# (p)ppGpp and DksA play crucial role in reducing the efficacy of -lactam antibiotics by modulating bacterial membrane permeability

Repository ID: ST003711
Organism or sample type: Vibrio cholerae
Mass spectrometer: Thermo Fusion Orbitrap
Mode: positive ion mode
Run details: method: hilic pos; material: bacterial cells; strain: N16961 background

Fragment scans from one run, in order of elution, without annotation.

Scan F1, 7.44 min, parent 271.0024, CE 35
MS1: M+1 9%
[62.9821, 100.0]
[104.9927, 20.2]
[105.9961, 2.0]
[106.9508, 1.1]
[106.9969, 6.5]
[120.9667, 2.2]
[128.9540, 27.0]
[144.9853, 20.3]
[189.0002, 1.8]
[226.9884, 2.4]

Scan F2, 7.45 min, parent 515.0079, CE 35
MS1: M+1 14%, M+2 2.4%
[104.9929, 84.6]
[128.9541, 5.2]
[186.9961, 69.5]
[268.9995, 100.0]
[292.9605, 1.6]
[351.0028, 3.4]
[433.0061, 2.2]

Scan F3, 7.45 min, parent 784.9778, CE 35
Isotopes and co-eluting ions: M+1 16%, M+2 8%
[128.9540, 100.0]
[144.9277, 5.4]
[224.9321, 2.7]
[292.9607, 55.9]
[316.9216, 3.3]
[363.9615, 2.7]
[374.9636, 20.6]
[456.9671, 21.7]
[538.9706, 15.8]
[620.9762, 3.3]

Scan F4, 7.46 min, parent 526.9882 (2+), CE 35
[50.2445, 1.9]
[128.9540, 40.1]
[234.9187, 14.2]
[250.9501, 2.3]
[267.1849, 1.8]
[292.9609, 3.5]
[316.9217, 6.9]
[340.8833, 100.0]
[358.8944, 4.7]
[770.1904, 2.2]

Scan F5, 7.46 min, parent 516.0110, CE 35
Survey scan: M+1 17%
[104.9927, 100.0]
[105.9959, 10.7]
[128.9540, 71.2]
[144.9280, 10.1]
[186.9959, 64.4]
[187.9990, 17.7]
[268.9993, 88.6]
[270.0030, 38.2]
[292.9608, 25.2]
[348.8438, 13.9]

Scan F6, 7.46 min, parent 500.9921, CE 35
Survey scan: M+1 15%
[104.9928, 80.5]
[128.9541, 100.0]
[144.9278, 31.3]
[186.9961, 60.8]
[234.9182, 11.1]
[254.9832, 29.4]
[268.9992, 66.4]
[274.9114, 70.5]
[332.8700, 99.1]
[356.8563, 21.0]

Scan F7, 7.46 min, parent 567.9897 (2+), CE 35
[96.2735, 55.3]
[126.7154, 55.1]
[128.9539, 100.0]
[144.9278, 81.4]
[219.6887, 56.2]
[340.8818, 58.1]
[426.7048, 65.3]
[446.8495, 64.7]
[794.9424, 63.5]
[1063.0825, 64.4]

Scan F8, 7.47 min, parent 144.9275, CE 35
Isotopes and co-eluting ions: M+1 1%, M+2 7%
[50.3005, 4.5]
[51.7302, 3.6]
[52.4786, 3.5]
[62.9821, 59.1]
[84.7143, 4.2]
[104.9985, 5.5]
[144.9280, 100.0]

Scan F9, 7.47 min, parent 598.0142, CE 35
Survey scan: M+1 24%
[63.9747, 54.4]
[104.9927, 71.9]
[128.9537, 89.0]
[144.9277, 95.1]
[186.9957, 89.8]
[237.0729, 55.3]
[265.1869, 54.9]
[268.9988, 100.0]
[381.1974, 53.6]
[442.0166, 52.9]

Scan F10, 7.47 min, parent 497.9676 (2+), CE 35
[76.6781, 26.9]
[84.7663, 24.2]
[90.5290, 25.6]
[101.1627, 24.1]
[128.9537, 100.0]
[144.9285, 31.0]
[173.5339, 80.6]
[274.9112, 25.9]
[316.9220, 43.3]
[332.8701, 32.7]

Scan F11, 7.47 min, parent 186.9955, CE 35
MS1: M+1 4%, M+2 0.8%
[103.1037, 1.1]
[104.9928, 100.0]
[128.9539, 2.2]

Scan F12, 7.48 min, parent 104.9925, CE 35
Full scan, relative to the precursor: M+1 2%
[56.9855, 20.1]
[62.9820, 24.2]
[64.0161, 100.0]
[104.9927, 29.1]

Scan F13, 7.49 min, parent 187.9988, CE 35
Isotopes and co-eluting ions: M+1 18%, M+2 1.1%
[68.0797, 19.0]
[68.0985, 20.1]
[104.9928, 100.0]
[105.9959, 82.8]
[107.0495, 21.8]
[128.0904, 20.7]
[128.9534, 21.9]
[162.8932, 20.1]

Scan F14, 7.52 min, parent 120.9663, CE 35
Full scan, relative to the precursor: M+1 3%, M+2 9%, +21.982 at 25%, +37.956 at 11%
[59.0493, 100.0]
[64.0679, 78.8]
[80.0498, 98.9]
[88.6348, 70.2]

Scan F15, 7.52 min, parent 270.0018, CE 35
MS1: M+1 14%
[63.0893, 74.1]
[104.9923, 89.8]
[127.1429, 100.0]
[128.9537, 100.0]
[137.0817, 79.9]
[149.0688, 75.5]
[160.9422, 89.5]
[189.7914, 89.6]

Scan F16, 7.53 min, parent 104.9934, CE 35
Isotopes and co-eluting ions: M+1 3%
[64.0160, 100.0]
[76.6204, 45.8]
[84.1185, 60.4]
[84.1988, 49.0]
[90.7404, 53.0]

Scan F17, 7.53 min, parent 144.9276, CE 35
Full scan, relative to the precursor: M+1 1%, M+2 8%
[68.1719, 12.0]
[76.5068, 11.0]
[100.4877, 10.7]
[109.2195, 9.9]
[117.6248, 13.6]
[134.1700, 10.0]
[134.8880, 11.9]
[144.9279, 100.0]

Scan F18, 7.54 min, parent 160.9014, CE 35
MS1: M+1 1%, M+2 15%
[52.9320, 10.7]
[121.8610, 7.2]
[160.9021, 100.0]

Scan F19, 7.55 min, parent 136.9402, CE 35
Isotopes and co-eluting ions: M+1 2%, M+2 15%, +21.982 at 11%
[57.0596, 39.4]
[81.0702, 100.0]
[95.0857, 49.4]
[112.0848, 40.9]
[114.8828, 42.5]

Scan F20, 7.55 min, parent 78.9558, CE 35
[50.5776, 31.4]
[57.8066, 30.7]
[63.9980, 100.0]
[75.4403, 37.2]
[77.0223, 35.5]
[78.9559, 48.2]

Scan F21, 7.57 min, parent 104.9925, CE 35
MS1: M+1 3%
[50.3098, 85.7]
[54.5906, 97.7]
[59.8085, 100.0]
[61.1261, 84.7]
[65.4638, 91.8]
[67.3210, 81.9]
[70.4297, 99.2]
[91.5666, 79.2]
[102.7126, 78.1]

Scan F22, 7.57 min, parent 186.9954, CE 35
[73.0991, 13.3]
[88.0216, 21.8]
[104.9927, 100.0]
[114.0547, 13.8]
[128.9539, 18.8]

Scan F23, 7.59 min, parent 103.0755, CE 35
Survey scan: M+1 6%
[60.0447, 100.0]
[86.0969, 65.4]
[90.9449, 64.1]
[92.7623, 56.2]
[97.3084, 56.5]
[97.4322, 55.5]

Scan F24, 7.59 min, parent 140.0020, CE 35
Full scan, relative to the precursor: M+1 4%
[51.4559, 32.5]
[69.0337, 100.0]
[113.9938, 33.6]

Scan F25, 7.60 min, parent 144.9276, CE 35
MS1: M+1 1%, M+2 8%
[55.0631, 17.3]
[75.9632, 18.9]
[80.0226, 17.3]
[116.9918, 17.5]
[144.9280, 100.0]

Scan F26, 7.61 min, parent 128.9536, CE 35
[56.6508, 34.7]
[60.4259, 31.5]
[62.9352, 36.8]
[62.9820, 38.8]
[65.6409, 43.0]
[68.3899, 38.0]
[95.4473, 32.2]
[128.9537, 100.0]

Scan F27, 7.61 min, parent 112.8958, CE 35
[55.6227, 84.4]
[56.5091, 76.3]
[64.9228, 100.0]
[87.5415, 82.7]
[93.6014, 91.1]
[98.2876, 87.4]
[108.9059, 99.8]
[109.1888, 80.7]

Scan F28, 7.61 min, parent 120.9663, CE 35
[56.5855, 87.3]
[57.8563, 83.4]
[66.7743, 85.4]
[70.4917, 87.1]
[80.0499, 100.0]
[93.8667, 99.4]
[100.1517, 84.9]

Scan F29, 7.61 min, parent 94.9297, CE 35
[53.9977, 74.2]
[83.8742, 45.6]
[94.9299, 100.0]

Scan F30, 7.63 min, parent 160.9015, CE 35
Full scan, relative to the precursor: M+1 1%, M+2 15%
[81.0768, 10.0]
[106.8996, 11.4]
[123.0874, 10.3]
[124.0961, 10.7]
[142.9930, 10.3]
[155.9830, 11.5]
[160.9020, 100.0]
